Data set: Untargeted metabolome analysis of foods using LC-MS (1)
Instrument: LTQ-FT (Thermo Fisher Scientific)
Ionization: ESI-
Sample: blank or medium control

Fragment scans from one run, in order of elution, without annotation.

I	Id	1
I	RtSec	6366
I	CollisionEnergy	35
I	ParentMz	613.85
| Mass | norm. int. |
| :-: | :-: |
| 507.81 | 301 |
| 523.62 | 183 |
| 525.92 | 39 |
| 538.83 | 38 |
| 539.83 | 68 |
| 541.22 | 148 |
| 543.90 | 59 |
| 550.69 | 26 |
| 551.68 | 175 |
| 557.64 | 41 |
| 561.77 | 132 |
| 564.74 | 51 |
| 568.35 | 750 |
| 569.61 | 819 |
| 570.69 | 215 |
| 571.32 | 498 |
| 572.69 | 98 |
| 573.97 | 34 |
| 577.11 | 283 |
| 577.97 | 132 |
| 579.03 | 26 |
| 581.87 | 34 |
| 583.44 | 405 |
| 585.70 | 52 |
| 586.67 | 57 |
| 587.58 | 119 |
| 588.39 | 35 |
| 590.13 | 34 |
| 591.24 | 999 |
| 592.25 | 174 |
| 595.69 | 732 |
| 596.94 | 87 |
| 599.59 | 40 |
| 600.27 | 432 |
| 605.03 | 187 |
| 613.58 | 208 |
//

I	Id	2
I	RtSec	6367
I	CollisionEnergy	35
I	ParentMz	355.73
| Mass | norm. int. |
| :-: | :-: |
| 215.86 | 39 |
| 263.06 | 28 |
| 283.90 | 33 |
| 285.42 | 25 |
| 288.91 | 60 |
| 299.84 | 29 |
| 310.03 | 19 |
| 311.18 | 215 |
| 312.19 | 221 |
| 313.88 | 91 |
| 324.16 | 42 |
| 324.88 | 27 |
| 327.84 | 90 |
| 328.72 | 60 |
| 329.77 | 73 |
| 337.73 | 999 |
| 338.34 | 12 |
| 342.70 | 42 |
| 347.00 | 23 |
| 355.86 | 27 |
//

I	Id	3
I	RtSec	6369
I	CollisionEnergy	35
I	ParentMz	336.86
| Mass | norm. int. |
| :-: | :-: |
| 102.78 | 11 |
| 146.91 | 135 |
| 190.92 | 999 |
| 262.77 | 104 |
| 290.98 | 32 |
| 292.29 | 52 |
| 292.92 | 579 |
| 305.89 | 15 |
| 319.78 | 98 |
//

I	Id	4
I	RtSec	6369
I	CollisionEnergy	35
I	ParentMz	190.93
| Mass | norm. int. |
| :-: | :-: |
| 146.88 | 999 |
//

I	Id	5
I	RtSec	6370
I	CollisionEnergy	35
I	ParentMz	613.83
| Mass | norm. int. |
| :-: | :-: |
| 307.79 | 70 |
| 484.90 | 181 |
| 497.73 | 70 |
| 507.74 | 354 |
| 515.78 | 134 |
| 523.79 | 999 |
| 531.96 | 96 |
| 541.64 | 49 |
| 542.93 | 72 |
| 550.58 | 165 |
| 551.67 | 280 |
| 558.87 | 96 |
| 560.35 | 145 |
| 563.51 | 138 |
| 568.29 | 602 |
| 569.62 | 671 |
| 570.52 | 104 |
| 571.72 | 126 |
| 573.30 | 54 |
| 575.96 | 79 |
| 577.67 | 98 |
| 578.72 | 247 |
| 579.83 | 84 |
| 581.96 | 294 |
| 583.47 | 119 |
| 584.48 | 65 |
| 586.67 | 117 |
| 590.77 | 496 |
| 591.73 | 464 |
| 592.70 | 322 |
| 594.39 | 97 |
| 595.55 | 404 |
| 596.68 | 289 |
| 600.20 | 435 |
| 600.86 | 472 |
| 613.62 | 610 |
//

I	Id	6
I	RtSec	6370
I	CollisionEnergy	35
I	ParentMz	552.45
| Mass | norm. int. |
| :-: | :-: |
| 449.90 | 43 |
| 463.80 | 135 |
| 478.26 | 589 |
| 478.97 | 307 |
| 481.90 | 37 |
| 489.71 | 59 |
| 494.81 | 49 |
| 495.78 | 75 |
| 498.95 | 82 |
| 505.78 | 192 |
| 506.57 | 64 |
| 507.62 | 596 |
| 508.67 | 999 |
| 509.92 | 149 |
| 512.27 | 67 |
| 515.83 | 959 |
| 516.78 | 71 |
| 518.51 | 280 |
| 522.82 | 45 |
| 523.81 | 86 |
| 525.11 | 186 |
| 525.78 | 297 |
| 527.89 | 36 |
| 530.10 | 953 |
| 533.74 | 719 |
| 534.65 | 70 |
| 538.91 | 42 |
| 539.99 | 57 |
| 543.51 | 210 |
| 552.66 | 393 |
//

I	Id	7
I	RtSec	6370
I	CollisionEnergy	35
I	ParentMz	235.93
| Mass | norm. int. |
| :-: | :-: |
| 145.96 | 999 |
| 191.69 | 84 |
| 209.00 | 22 |
| 218.07 | 25 |
//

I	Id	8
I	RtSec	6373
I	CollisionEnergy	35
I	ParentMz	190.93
| Mass | norm. int. |
| :-: | :-: |
| 102.87 | 17 |
| 146.84 | 999 |
//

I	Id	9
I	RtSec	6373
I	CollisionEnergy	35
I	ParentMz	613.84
| Mass | norm. int. |
| :-: | :-: |
| 500.65 | 49 |
| 523.59 | 206 |
| 539.79 | 49 |
| 544.88 | 221 |
| 561.24 | 65 |
| 567.95 | 458 |
| 569.73 | 999 |
| 570.91 | 727 |
| 572.78 | 62 |
| 577.57 | 137 |
| 578.36 | 92 |
| 580.32 | 240 |
| 581.67 | 74 |
| 583.70 | 176 |
| 584.59 | 173 |
| 586.42 | 426 |
| 587.45 | 58 |
| 588.48 | 82 |
| 590.36 | 146 |
| 591.20 | 977 |
| 592.33 | 437 |
| 595.66 | 359 |
| 596.33 | 70 |
| 598.18 | 611 |
| 599.16 | 612 |
| 600.15 | 729 |
//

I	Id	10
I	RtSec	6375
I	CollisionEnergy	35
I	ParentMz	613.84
| Mass | norm. int. |
| :-: | :-: |
| 480.10 | 97 |
| 508.63 | 61 |
| 523.90 | 90 |
| 525.81 | 111 |
| 532.89 | 69 |
| 534.32 | 300 |
| 539.62 | 150 |
| 543.86 | 105 |
| 558.84 | 39 |
| 559.94 | 209 |
| 561.10 | 46 |
| 567.44 | 463 |
| 568.31 | 433 |
| 569.71 | 555 |
| 570.74 | 419 |
| 572.88 | 30 |
| 573.67 | 68 |
| 577.55 | 999 |
| 578.26 | 469 |
| 581.14 | 86 |
| 581.86 | 317 |
| 587.56 | 40 |
| 592.14 | 416 |
| 595.74 | 445 |
| 596.54 | 98 |
| 604.76 | 47 |
//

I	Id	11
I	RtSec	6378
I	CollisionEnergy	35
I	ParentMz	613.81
| Mass | norm. int. |
| :-: | :-: |
| 478.06 | 124 |
| 507.82 | 40 |
| 529.77 | 166 |
| 535.08 | 135 |
| 537.85 | 67 |
| 541.00 | 135 |
| 541.69 | 55 |
| 555.48 | 481 |
| 556.67 | 92 |
| 562.10 | 239 |
| 566.93 | 171 |
| 568.03 | 86 |
| 568.97 | 108 |
| 569.76 | 160 |
| 570.76 | 45 |
| 571.83 | 30 |
| 578.32 | 69 |
| 586.48 | 255 |
| 587.32 | 87 |
| 591.28 | 999 |
| 592.32 | 329 |
| 593.25 | 93 |
| 595.63 | 470 |
| 599.06 | 123 |
| 600.69 | 67 |
| 604.22 | 39 |
| 605.03 | 89 |
//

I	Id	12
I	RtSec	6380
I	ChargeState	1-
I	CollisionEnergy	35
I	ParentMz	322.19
| Mass | norm. int. |
| :-: | :-: |
| 117.91 | 34 |
| 130.76 | 47 |
| 202.22 | 34 |
| 222.14 | 679 |
| 223.44 | 47 |
| 234.74 | 16 |
| 237.13 | 99 |
| 266.21 | 23 |
| 278.02 | 319 |
| 279.02 | 175 |
| 280.38 | 37 |
| 291.27 | 51 |
| 294.24 | 623 |
| 295.49 | 110 |
| 303.87 | 262 |
| 304.91 | 179 |
| 306.31 | 571 |
| 307.26 | 999 |
| 308.55 | 28 |
| 322.31 | 249 |
//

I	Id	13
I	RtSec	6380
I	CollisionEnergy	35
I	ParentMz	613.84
| Mass | norm. int. |
| :-: | :-: |
| 457.92 | 109 |
| 486.70 | 105 |
| 507.47 | 176 |
| 512.50 | 66 |
| 523.84 | 167 |
| 525.73 | 49 |
| 527.62 | 75 |
| 539.67 | 246 |
| 542.66 | 351 |
| 547.67 | 66 |
| 554.24 | 71 |
| 558.54 | 150 |
| 561.13 | 111 |
| 562.93 | 999 |
| 567.91 | 171 |
| 569.13 | 391 |
| 569.87 | 880 |
| 570.99 | 174 |
| 571.62 | 43 |
| 576.44 | 79 |
| 578.12 | 582 |
| 582.50 | 331 |
| 583.65 | 392 |
| 584.75 | 158 |
| 586.43 | 44 |
| 591.19 | 260 |
| 592.24 | 263 |
| 595.54 | 760 |
| 600.08 | 534 |
| 601.21 | 49 |
| 604.23 | 537 |
| 605.27 | 474 |
| 613.70 | 220 |
//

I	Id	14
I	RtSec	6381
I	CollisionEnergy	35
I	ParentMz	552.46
| Mass | norm. int. |
| :-: | :-: |
| 437.93 | 23 |
| 464.78 | 151 |
| 477.62 | 163 |
| 478.95 | 60 |
| 479.90 | 57 |
| 490.94 | 92 |
| 493.88 | 265 |
| 505.64 | 131 |
| 506.74 | 74 |
| 507.57 | 999 |
| 508.32 | 310 |
| 508.97 | 469 |
| 510.80 | 37 |
| 515.42 | 100 |
| 517.69 | 44 |
| 523.77 | 91 |
| 528.93 | 526 |
| 529.83 | 240 |
| 530.44 | 30 |
| 531.25 | 79 |
| 533.98 | 328 |
| 534.66 | 357 |
| 537.58 | 218 |
| 538.78 | 168 |
| 539.72 | 145 |
| 542.75 | 420 |
| 544.19 | 141 |
| 552.46 | 32 |
//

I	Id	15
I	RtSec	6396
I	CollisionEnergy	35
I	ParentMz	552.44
| Mass | norm. int. |
| :-: | :-: |
| 247.10 | 999 |
//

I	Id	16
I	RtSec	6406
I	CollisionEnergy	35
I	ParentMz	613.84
| Mass | norm. int. |
| :-: | :-: |
| 331.34 | 999 |
| 358.57 | 611 |
//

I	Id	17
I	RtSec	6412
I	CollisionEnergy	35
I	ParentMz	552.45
| Mass | norm. int. |
| :-: | :-: |
| 364.31 | 120 |
| 450.72 | 999 |
//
